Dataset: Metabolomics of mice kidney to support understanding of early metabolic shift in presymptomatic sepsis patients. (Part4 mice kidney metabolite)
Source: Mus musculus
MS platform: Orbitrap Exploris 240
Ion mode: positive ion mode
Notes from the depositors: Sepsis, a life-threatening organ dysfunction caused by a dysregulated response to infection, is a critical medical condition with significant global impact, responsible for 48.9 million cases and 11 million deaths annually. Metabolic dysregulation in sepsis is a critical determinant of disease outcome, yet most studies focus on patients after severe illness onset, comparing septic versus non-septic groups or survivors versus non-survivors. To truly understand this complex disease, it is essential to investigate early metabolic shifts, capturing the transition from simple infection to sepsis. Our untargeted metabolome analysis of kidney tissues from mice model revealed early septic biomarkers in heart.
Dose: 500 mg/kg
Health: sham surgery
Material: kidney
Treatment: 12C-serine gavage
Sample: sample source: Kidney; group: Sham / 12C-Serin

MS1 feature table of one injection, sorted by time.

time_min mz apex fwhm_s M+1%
4.80 269.150 8.8e5 3 11
4.80 339.059 7.1e5 3 -
4.80 359.240 7.0e5 4 -
4.80 303.145 5.6e5 3 20
4.80 233.113 3.2e5 3 -
4.80 112.050 2.9e5 4 -
4.80 271.113 2.5e5 4 -
4.81 388.173 6.7e5 3 -
4.81 488.265 6.6e5 3 50
4.81 72.044 2.8e5 4 -
4.81 114.055 2.2e5 4 -
4.81 276.155 2.1e5 3 -
4.81 372.206 2.0e5 3 39
4.82 229.155 1.0e6 3 10
4.82 117.959 9.2e5 22 -
4.82 397.124 7.1e5 2 -
4.82 236.128 3.3e5 8 14
4.83 245.161 2.8e5 3 -
4.83 410.217 2.2e5 3 -
4.85 156.138 3.9e5 3 -
4.85 504.241 2.7e5 2 -
4.85 445.277 2.7e5 3 -
4.85 416.262 2.2e5 4 -
4.86 174.124 1.1e6 3 -
4.86 260.149 8.2e5 3 -
4.86 80.049 7.1e5 12 -
4.86 215.103 6.4e5 3 -
4.86 311.124 3.8e5 3 11
4.86 388.219 2.7e5 3 -
4.86 238.093 2.2e5 3 -
4.86 258.174 1.9e5 4 -
4.86 228.087 1.8e5 4 -
4.87 252.159 9.3e5 10 14
4.87 359.265 5.3e5 3 -
4.87 288.155 4.6e5 2 -
4.87 407.251 2.6e5 2 -
4.88 205.118 1.1e6 3 9
4.88 345.213 3.5e5 3 -
4.88 333.682 2.6e5 2 -
4.88 260.160 2.3e5 3 -
4.88 104.963 1.7e5 44 -
4.89 172.133 7.5e5 3 -
4.89 129.055 5.4e5 4 7
4.89 415.194 2.3e5 3 -
4.89 317.182 1.9e5 4 -
4.91 196.097 6.2e5 3 -
4.91 217.118 6.1e5 3 -
4.91 272.124 2.9e5 3 -
4.91 435.202 2.6e5 3 -
4.91 293.675 2.2e5 2 -
4.92 164.057 1.5e6 3 -
4.92 359.240 7.6e5 3 17
4.92 165.041 6.9e5 4 -
4.92 371.151 6.7e5 3 -
4.92 186.039 3.5e5 3 -
4.93 251.064 1.3e6 3 8
4.93 154.050 6.4e5 4 -
4.93 113.035 5.5e5 3 -
4.93 222.656 5.1e5 4 20
4.93 175.048 4.2e5 2 -
4.93 238.144 2.9e5 14 -
4.93 260.197 2.8e5 2 -
4.93 406.172 2.1e5 3 -
4.93 168.065 2.1e5 4 -
4.93 117.055 1.7e5 9 -
4.94 253.118 6.7e5 4 -
4.94 430.241 3.0e5 2 -
4.94 225.232 2.8e5 2 -
4.95 262.165 8.1e5 3 14
4.95 389.203 2.6e5 2 -
4.95 398.203 2.0e5 3 -
4.97 341.129 5.3e5 2 -
4.97 443.184 2.9e5 3 -
4.97 112.050 2.0e5 3 -
4.97 174.124 2.0e5 3 -
4.98 86.060 7.8e5 3 -
4.98 482.236 6.6e5 3 25
4.98 146.081 2.8e5 4 -
4.98 231.134 2.5e5 3 -
4.98 208.100 2.1e5 3 -
4.98 292.133 2.0e5 2 -
4.98 331.198 2.0e5 2 -
4.99 385.129 1.7e6 3 16
4.99 239.103 6.7e5 3 -
4.99 131.070 3.3e5 3 -
4.99 417.246 2.9e5 3 -
4.99 74.060 2.5e5 49 -
4.99 445.241 1.7e5 3 62
5.00 222.112 1.0e6 13 -
5.00 244.129 4.3e5 3 -
5.00 225.121 4.3e5 3 -
5.00 246.206 3.9e5 2 -
5.00 562.674 1.7e5 2 -
5.01 498.256 3.5e5 3 -
5.01 490.621 3.1e5 3 -
5.01 246.145 2.9e5 5 -
5.01 467.267 1.9e5 3 -
5.03 271.500 3.7e5 3 -
5.03 406.746 3.1e5 3 45
5.03 297.145 2.7e5 3 -
